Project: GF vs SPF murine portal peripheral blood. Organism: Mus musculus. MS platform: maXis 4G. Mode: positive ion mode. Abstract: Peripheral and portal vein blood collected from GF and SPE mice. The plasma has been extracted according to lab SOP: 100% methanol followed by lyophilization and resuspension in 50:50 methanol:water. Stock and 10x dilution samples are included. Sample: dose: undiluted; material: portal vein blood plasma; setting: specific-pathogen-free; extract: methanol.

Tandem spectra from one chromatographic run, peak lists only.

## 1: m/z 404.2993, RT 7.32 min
> 50 %:
145.051, 404.300
15–50 %:
99.045, 191.069, 242.202, 258.960, 335.166
≤ 15 %:
109.103, 125.033, 175.012, 179.055, 184.073, 185.112, 208.068, 215.987, 219.923, 222.061, 223.107, 231.089, 241.025, 256.266, 261.268, 278.135, 290.148, 292.990, 321.981, 362.172, 364.831

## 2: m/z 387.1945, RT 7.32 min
> 50 %:
175.017, 331.132, 387.193
15–50 %:
275.068, 332.132
≤ 15 %:
129.056, 161.020, 165.050, 181.028, 191.036, 209.086, 216.999, 221.192, 223.100, 227.049, 229.145, 231.073, 251.155, 289.133, 293.217, 305.128, 309.206, 329.157, 331.098, 361.071, 361.134, 368.263, 372.174

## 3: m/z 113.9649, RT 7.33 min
> 50 %:
113.965
≤ 15 %:
81.997, 82.995, 88.023, 90.946, 92.001, 100.946

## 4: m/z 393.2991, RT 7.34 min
> 50 %:
393.297
≤ 15 %:
85.066, 104.108, 129.073, 135.120, 209.133, 238.972, 240.041, 248.891, 255.105, 258.038, 267.145, 269.031, 274.900, 278.969, 289.349, 291.025, 292.895, 300.984, 314.966, 317.855, 319.026, 322.137, 335.206, 338.236, 354.918, 357.966, 366.982

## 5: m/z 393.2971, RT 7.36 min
> 50 %:
393.295
15–50 %:
270.909
≤ 15 %:
97.994, 124.089, 137.061, 142.088, 150.964, 181.083, 207.990, 220.950, 226.944, 242.905, 259.808, 267.069, 267.128, 285.934, 295.932, 297.081, 299.115, 310.161, 326.880, 330.165, 335.215, 344.980, 345.103, 351.184, 353.094, 367.025

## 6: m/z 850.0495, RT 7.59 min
> 50 %:
437.192, 808.003
15–50 %:
175.987, 227.926, 438.198
≤ 15 %:
163.973, 184.077, 243.942, 245.937, 267.919, 303.132, 319.941, 342.058, 359.948, 371.247, 403.053, 411.937, 415.203, 500.013, 511.122, 534.229, 544.589, 563.952, 613.337, 675.979, 808.989, 848.454, 850.053

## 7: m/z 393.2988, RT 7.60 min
> 50 %:
393.297
15–50 %:
345.193, 357.269, 373.070, 385.708
≤ 15 %:
80.950, 85.028, 135.086, 149.003, 149.079, 180.958, 181.063, 184.072, 202.033, 231.056, 232.966, 251.104, 253.046, 253.954, 270.116, 306.180, 317.197, 324.926, 325.138, 327.176, 335.197, 350.121, 391.237

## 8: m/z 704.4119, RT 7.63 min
> 50 %:
184.074
15–50 %:
704.411
≤ 15 %:
111.076, 114.066, 125.001, 142.991, 170.062, 180.018, 230.943, 263.081, 318.925, 367.082, 419.221, 419.881, 445.282, 471.272, 482.268, 502.320, 507.295, 520.358, 543.043, 562.756, 606.876, 611.914, 666.489, 679.023, 684.394, 702.326

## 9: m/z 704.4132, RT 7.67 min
> 50 %:
184.076
15–50 %:
704.408
≤ 15 %:
87.040, 133.086, 135.002, 157.123, 158.997, 176.909, 184.121, 189.054, 250.953, 290.836, 323.131, 341.317, 357.063, 362.274, 363.871, 390.223, 445.213, 464.449, 504.441, 527.143, 536.075, 554.308, 569.437, 641.021, 644.004, 687.068

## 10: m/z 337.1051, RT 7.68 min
> 50 %:
337.102
15–50 %:
335.212
≤ 15 %:
90.980, 124.084, 125.100, 130.999, 167.082, 169.091, 208.965, 213.114, 222.107, 223.084, 236.168, 240.110, 245.101, 245.149, 246.986, 270.280, 281.160, 293.186, 294.932, 297.143, 313.206, 319.135, 321.237, 327.672, 330.102, 331.234

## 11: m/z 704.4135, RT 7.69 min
> 50 %:
184.075
15–50 %:
704.411
≤ 15 %:
104.109, 120.999, 123.042, 123.119, 125.000, 175.031, 234.993, 290.096, 303.162, 323.235, 325.181, 327.153, 335.158, 370.150, 397.188, 476.764, 483.002, 498.217, 520.202, 553.235, 568.809, 603.367, 604.324, 610.186, 669.088, 702.407

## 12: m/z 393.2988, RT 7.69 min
> 50 %:
393.296
15–50 %:
317.926, 365.739, 385.706
≤ 15 %:
76.041, 81.036, 115.964, 131.000, 143.066, 149.024, 156.950, 180.943, 200.093, 204.855, 220.996, 222.966, 223.131, 232.964, 239.039, 248.191, 289.108, 304.987, 309.029, 312.960, 321.913, 342.023, 352.878, 373.165

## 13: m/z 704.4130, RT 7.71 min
> 50 %:
184.073
15–50 %:
579.986, 704.410
≤ 15 %:
79.055, 125.003, 185.075, 236.103, 242.132, 247.788, 266.830, 274.187, 288.982, 292.905, 329.161, 365.195, 395.234, 413.245, 479.136, 481.712, 484.208, 545.263, 553.505, 556.274, 602.267, 620.301, 646.251, 650.209, 681.801

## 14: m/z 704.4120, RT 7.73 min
> 50 %:
184.074
15–50 %:
185.077, 437.192, 704.414
≤ 15 %:
86.098, 98.986, 125.020, 134.976, 137.058, 179.143, 226.982, 240.067, 269.132, 297.069, 392.811, 399.929, 432.188, 484.192, 536.028, 554.203, 562.976, 571.955, 604.346, 613.002, 643.997, 665.209, 671.557, 691.798

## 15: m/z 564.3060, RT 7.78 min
> 50 %:
104.109, 564.304
15–50 %:
184.074, 505.244, 561.295
≤ 15 %:
86.095, 177.112, 194.015, 257.074, 286.147, 288.909, 291.142, 304.078, 316.089, 328.200, 365.420, 416.053, 419.758, 481.164, 485.832, 488.979, 505.122, 506.229, 529.188, 532.300, 549.073, 561.805, 562.309

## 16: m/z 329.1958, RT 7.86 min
> 50 %:
181.051
15–50 %:
109.065, 182.057, 199.063
≤ 15 %:
85.105, 89.060, 107.050, 113.029, 125.062, 133.969, 135.044, 137.062, 153.058, 170.934, 171.069, 184.084, 193.007, 199.033, 200.062, 227.064, 240.088, 255.121, 276.143, 281.843, 291.235, 295.235, 327.249, 327.302

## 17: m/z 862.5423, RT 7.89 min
> 50 %:
184.075
15–50 %:
862.547
≤ 15 %:
86.098, 115.089, 119.089, 120.090, 149.095, 157.113, 166.978, 196.868, 230.844, 237.991, 334.365, 349.184, 395.313, 411.025, 505.391, 509.824, 511.754, 591.776, 599.500, 601.533, 603.549, 604.525, 634.633, 739.220, 747.266, 785.458

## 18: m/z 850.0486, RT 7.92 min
> 50 %:
808.000
15–50 %:
184.074, 808.992, 850.037
≤ 15 %:
119.007, 123.117, 139.031, 172.002, 203.968, 216.958, 225.931, 236.960, 245.935, 248.915, 276.034, 281.972, 317.942, 324.034, 339.938, 350.873, 370.873, 523.949, 582.073, 589.895, 675.960, 676.000, 700.893, 737.470

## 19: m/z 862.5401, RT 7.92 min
> 50 %:
184.075
15–50 %:
601.517, 862.540
≤ 15 %:
95.083, 121.106, 125.002, 159.092, 203.069, 256.991, 313.942, 353.141, 369.217, 473.032, 490.913, 493.223, 502.334, 537.174, 555.761, 599.511, 611.064, 666.882, 667.546, 729.008, 742.876, 760.944, 769.976, 859.570, 860.510

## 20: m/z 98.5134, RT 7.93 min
> 50 %:
87.006
15–50 %:
96.011
≤ 15 %:
78.001

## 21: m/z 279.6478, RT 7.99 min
> 50 %:
184.075, 240.100
15–50 %:
125.000, 180.960, 181.028
≤ 15 %:
79.055, 81.070, 86.096, 97.969, 104.107, 112.992, 118.922, 123.117, 128.988, 136.933, 139.030, 147.051, 149.015, 162.948, 166.068, 167.039, 171.033, 198.967, 204.063, 220.936, 228.977, 236.981, 245.227

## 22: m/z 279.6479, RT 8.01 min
> 50 %:
125.002, 184.074, 240.100
15–50 %:
81.071, 86.098, 104.112, 136.933, 181.029, 198.969, 271.143
≤ 15 %:
83.051, 118.922, 119.931, 130.026, 155.147, 162.948, 162.990, 166.061, 172.043, 176.049, 180.958, 183.029, 191.145, 192.959, 224.103, 233.116, 245.230, 254.990

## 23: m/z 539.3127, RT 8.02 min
> 50 %:
184.074
≤ 15 %:
86.099, 125.000, 146.983, 164.993, 317.948, 323.771, 337.278, 451.495, 483.254, 498.486, 507.496, 529.229, 531.770, 539.319

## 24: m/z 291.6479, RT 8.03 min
> 50 %:
125.000, 184.076, 240.100
15–50 %:
85.067, 86.098, 99.064, 104.971, 112.992, 118.920, 121.101, 136.932, 166.062, 185.077, 191.079, 198.966, 211.065, 213.086, 217.039, 228.978, 241.108, 242.097, 255.130, 277.215
≤ 15 %:
79.056, 104.909, 192.945, 203.179, 250.184

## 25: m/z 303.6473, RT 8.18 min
> 50 %:
84.961, 104.108, 112.990, 125.003, 129.073, 184.073, 203.083, 240.100, 269.986
15–50 %:
86.096, 91.053, 110.100, 116.997, 118.923, 130.029, 159.049, 168.000, 184.002, 187.068, 208.137, 212.234, 225.029, 254.153, 266.997, 272.785, 285.156, 295.140

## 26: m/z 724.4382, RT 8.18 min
> 50 %:
184.074
15–50 %:
724.438
≤ 15 %:
86.097, 89.061, 104.109, 125.000, 126.058, 159.109, 185.076, 239.805, 269.992, 276.036, 307.149, 318.234, 408.756, 429.166, 437.187, 496.348, 497.348, 509.928, 523.218, 587.575, 605.151, 670.412, 672.843, 688.424, 707.437, 722.413

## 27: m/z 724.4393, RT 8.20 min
> 50 %:
184.073, 724.439
≤ 15 %:
86.098, 104.109, 125.004, 176.109, 185.079, 210.896, 222.027, 283.019, 323.141, 337.209, 373.350, 385.193, 409.996, 494.744, 496.336, 520.338, 532.518, 535.649, 544.180, 641.004, 670.411, 685.525, 688.428, 704.359, 721.390, 722.427

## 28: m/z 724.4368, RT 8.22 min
> 50 %:
184.075
15–50 %:
104.108, 724.438
≤ 15 %:
86.095, 89.058, 105.109, 125.016, 125.134, 185.075, 186.081, 228.970, 240.095, 286.172, 295.198, 313.199, 313.272, 331.220, 332.229, 345.085, 534.280, 541.787, 560.111, 576.636, 686.288, 721.205, 721.873, 722.326, 722.412

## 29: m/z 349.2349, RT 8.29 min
> 50 %:
349.234
≤ 15 %:
76.995, 120.994, 157.014, 177.001, 184.074, 201.009, 207.132, 237.106, 247.934, 254.197, 256.907, 258.979, 261.138, 266.038, 269.097, 283.809, 285.157, 302.954, 307.212, 309.378, 324.076, 325.198, 326.136, 331.214, 331.992, 347.150, 347.296

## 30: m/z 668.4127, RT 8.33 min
> 50 %:
184.074
15–50 %:
632.389
≤ 15 %:
86.097, 124.999, 129.090, 185.078, 633.401, 650.408, 665.411, 666.381, 668.414

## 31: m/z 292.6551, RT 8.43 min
> 50 %:
95.086, 112.992, 118.918, 121.020, 139.030, 162.953, 166.861, 172.955, 178.932, 228.993, 240.101, 284.149
15–50 %:
123.038, 125.065, 130.935, 151.144, 151.919, 156.891, 173.980, 174.041, 210.964, 216.976, 224.107, 226.956, 236.986, 238.106, 251.971, 255.844

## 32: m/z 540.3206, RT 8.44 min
> 50 %:
146.982, 184.074, 498.485, 507.499
15–50 %:
86.098, 89.062, 104.106, 166.055, 176.992, 213.970, 219.134, 240.097, 259.116, 287.178, 339.287, 483.249, 485.261, 496.341, 504.390, 507.267, 511.804, 520.285, 540.324
≤ 15 %:
104.094, 365.184, 423.228, 468.213, 498.988

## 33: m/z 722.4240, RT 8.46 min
> 50 %:
184.073
15–50 %:
722.425
≤ 15 %:
86.089, 98.982, 104.107, 125.001, 133.087, 155.109, 159.083, 185.078, 206.096, 210.968, 238.149, 248.988, 283.109, 288.739, 349.110, 397.229, 460.140, 462.051, 480.279, 496.240, 534.509, 693.322, 702.403, 718.425, 720.360, 720.425

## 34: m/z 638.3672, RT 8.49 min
> 50 %:
184.074
15–50 %:
638.362
≤ 15 %:
104.109, 125.000, 153.005, 154.112, 181.089, 191.126, 265.001, 280.056, 307.999, 336.121, 397.139, 419.964, 464.556, 517.119, 546.320, 571.686, 635.401, 636.398, 636.499

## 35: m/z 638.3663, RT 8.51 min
> 50 %:
184.075
15–50 %:
636.385, 638.370
≤ 15 %:
86.100, 99.989, 104.106, 116.072, 124.999, 133.090, 155.067, 175.000, 185.079, 196.950, 199.016, 277.218, 307.122, 319.242, 354.051, 356.003, 387.248, 452.785, 473.724, 518.324, 519.316, 586.114, 590.851, 632.349, 635.334

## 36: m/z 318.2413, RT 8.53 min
> 50 %:
318.240
15–50 %:
109.064, 218.868
≤ 15 %:
86.975, 117.940, 123.088, 157.053, 199.076, 230.994, 237.988, 239.093, 256.003, 259.059, 259.122, 260.210, 311.963, 316.249, 316.286

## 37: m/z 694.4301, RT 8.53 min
> 50 %:
184.074
15–50 %:
692.414
≤ 15 %:
104.108, 125.002, 168.069, 185.076, 237.108, 251.290, 397.198, 424.767, 496.330, 658.402, 659.409, 660.429, 674.390, 691.429, 694.423

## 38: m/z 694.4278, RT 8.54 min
> 50 %:
184.074
15–50 %:
658.406
≤ 15 %:
86.096, 89.058, 125.002, 181.039, 184.047, 185.073, 257.233, 257.862, 277.215, 324.973, 391.241, 478.328, 505.569, 618.073, 635.795, 652.304, 659.413, 660.423, 660.448, 661.366, 674.423, 675.414, 692.419, 694.426

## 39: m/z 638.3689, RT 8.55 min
> 50 %:
184.075
15–50 %:
636.392
≤ 15 %:
86.097, 104.103, 125.001, 163.022, 166.066, 185.076, 186.074, 194.123, 197.136, 257.022, 262.090, 275.083, 316.075, 323.146, 395.083, 485.274, 557.986, 572.209, 579.582, 587.585, 602.006, 603.185, 616.647, 620.820, 635.365, 638.366

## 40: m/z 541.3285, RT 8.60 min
> 50 %:
104.108, 485.261, 541.329
15–50 %:
146.982
≤ 15 %:
85.100, 86.098, 105.107, 149.132, 162.947, 180.961, 184.075, 240.104, 339.223, 339.295, 340.295, 357.235, 398.294, 411.888, 441.241, 445.279, 475.216, 486.273, 487.258, 498.496, 499.000, 504.345, 505.349, 512.299

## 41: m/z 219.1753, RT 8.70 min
> 50 %:
219.176
≤ 15 %:
100.992, 107.085, 109.106, 118.920, 131.089, 133.065, 135.932, 136.931, 140.996, 148.075, 150.054, 154.941, 163.108, 167.019, 177.003, 184.983, 189.127

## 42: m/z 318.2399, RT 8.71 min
> 50 %:
318.239
≤ 15 %:
86.099, 95.092, 125.000, 132.076, 155.000, 157.020, 183.017, 194.851, 208.032, 221.117, 227.105, 231.022, 240.108, 240.962, 241.883, 245.221, 255.151, 257.134, 275.152

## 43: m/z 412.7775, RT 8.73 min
> 50 %:
319.194, 337.206
15–50 %:
136.933, 163.014, 184.076, 267.985, 338.209, 375.160, 380.267
≤ 15 %:
86.103, 87.101, 99.115, 119.082, 123.083, 185.081, 199.027, 221.008, 261.068, 280.144, 281.127, 308.054, 309.082, 320.191, 322.198, 341.214, 356.224, 380.772, 403.274

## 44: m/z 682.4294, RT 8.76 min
> 50 %:
184.074
15–50 %:
632.390
≤ 15 %:
104.107, 125.000, 185.077, 633.403, 679.404, 680.417, 682.425

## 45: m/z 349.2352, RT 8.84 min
> 50 %:
349.236
15–50 %:
184.074
≤ 15 %:
101.063, 125.001, 148.897, 157.106, 158.912, 165.097, 169.101, 173.012, 179.143, 180.863, 182.958, 187.906, 193.087, 202.043, 209.110, 221.071, 256.263, 257.263, 264.270, 265.218, 265.284, 282.049, 302.969, 330.941, 345.128, 347.161

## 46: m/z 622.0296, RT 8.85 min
> 50 %:
622.030
≤ 15 %:
125.003, 184.074, 185.076, 186.961, 225.933, 227.926, 244.925, 245.938, 247.934, 248.981, 283.017, 289.943, 320.254, 349.237, 351.248, 351.965, 395.958, 412.004, 413.786, 455.995, 475.992, 477.984, 540.002, 541.011, 558.003, 558.035, 620.408

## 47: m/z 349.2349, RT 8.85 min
> 50 %:
349.234
≤ 15 %:
109.099, 116.964, 125.001, 165.171, 184.039, 184.069, 188.004, 196.933, 197.081, 199.959, 205.039, 212.968, 251.160, 256.265, 258.915, 262.847, 264.264, 289.057, 291.789, 312.935, 314.842, 322.260, 324.144, 329.172, 342.821, 347.217

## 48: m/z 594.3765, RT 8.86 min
> 50 %:
184.074, 594.376
≤ 15 %:
86.098, 125.001, 185.077

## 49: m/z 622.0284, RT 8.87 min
> 50 %:
622.028
≤ 15 %:
184.073, 210.921, 226.913, 227.927, 228.915, 244.923, 245.933, 246.921, 269.938, 283.026, 285.951, 287.943, 290.927, 310.946, 331.958, 341.310, 350.247, 391.980, 393.968, 413.973, 419.254, 455.985, 475.993, 477.990, 540.004, 558.021, 620.403

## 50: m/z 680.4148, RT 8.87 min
> 50 %:
184.074
15–50 %:
678.431
≤ 15 %:
86.097, 125.000, 166.065, 185.077, 478.335, 677.424, 680.416

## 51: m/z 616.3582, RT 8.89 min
> 50 %:
616.356
15–50 %:
87.047, 146.985, 184.073, 411.310, 433.292, 434.289, 557.286, 613.341
≤ 15 %:
89.061, 137.024, 193.096, 194.127, 210.918, 227.923, 243.940, 257.061, 274.932, 290.931, 297.143, 301.143, 409.245, 477.995, 478.321, 502.337, 521.303, 540.000, 614.361
